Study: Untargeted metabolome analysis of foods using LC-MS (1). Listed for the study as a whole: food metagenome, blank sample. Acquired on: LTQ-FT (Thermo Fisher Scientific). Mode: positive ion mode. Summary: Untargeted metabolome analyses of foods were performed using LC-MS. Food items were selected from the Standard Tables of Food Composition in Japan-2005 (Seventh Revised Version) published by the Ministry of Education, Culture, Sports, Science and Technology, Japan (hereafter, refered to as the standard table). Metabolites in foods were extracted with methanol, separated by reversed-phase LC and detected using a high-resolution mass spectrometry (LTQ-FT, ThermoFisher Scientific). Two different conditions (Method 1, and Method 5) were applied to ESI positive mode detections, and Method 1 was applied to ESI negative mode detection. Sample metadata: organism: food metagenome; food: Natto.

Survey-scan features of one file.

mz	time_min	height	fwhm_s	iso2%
504.758	37.79	2.1e5	7	-
552.449	37.81	3.2e5	15	-
887.438	37.81	2.8e5	24	-
503.235	37.81	2.5e5	18	-
424.964	37.81	2.4e5	19	-
784.884	37.81	2.4e5	18	-
511.251	37.81	1.9e5	12	-
740.420	37.84	3.7e5	12	-
672.677	37.84	2.8e5	7	-
505.010	37.84	2.2e5	8	-
711.019	37.84	2.0e5	7	-
1102.617	37.86	3.6e5	12	34
723.466	37.86	3.3e5	12	-
682.346	37.86	2.6e5	5	-
394.609	37.86	2.5e5	14	-
920.732	37.86	2.2e5	25	-
445.302	37.86	2.0e5	12	-
632.326	37.88	7.6e5	12	-
599.377	37.88	4.8e5	12	-
500.308	37.88	2.7e5	14	-
704.346	37.88	2.0e5	18	-
681.682	37.90	5.7e5	11	-
711.021	37.90	2.9e5	10	-
699.405	37.90	2.6e5	11	-
812.396	37.90	2.2e5	11	-
671.354	37.93	5.1e5	8	-
612.276	37.93	2.4e5	8	-
766.442	37.93	2.2e5	11	-
625.830	37.93	2.0e5	11	-
971.470	37.93	1.9e5	29	-
572.236	37.95	6.5e5	13	-
847.386	37.95	4.1e5	27	-
738.332	37.95	4.1e5	28	-
882.496	37.95	4.0e5	41	-
373.245	37.95	3.6e5	17	-
328.223	37.95	2.4e5	15	-
773.369	37.97	3.5e5	14	-
329.149	37.97	3.3e5	15	-
733.426	37.97	3.0e5	13	-
433.245	37.97	2.8e5	18	-
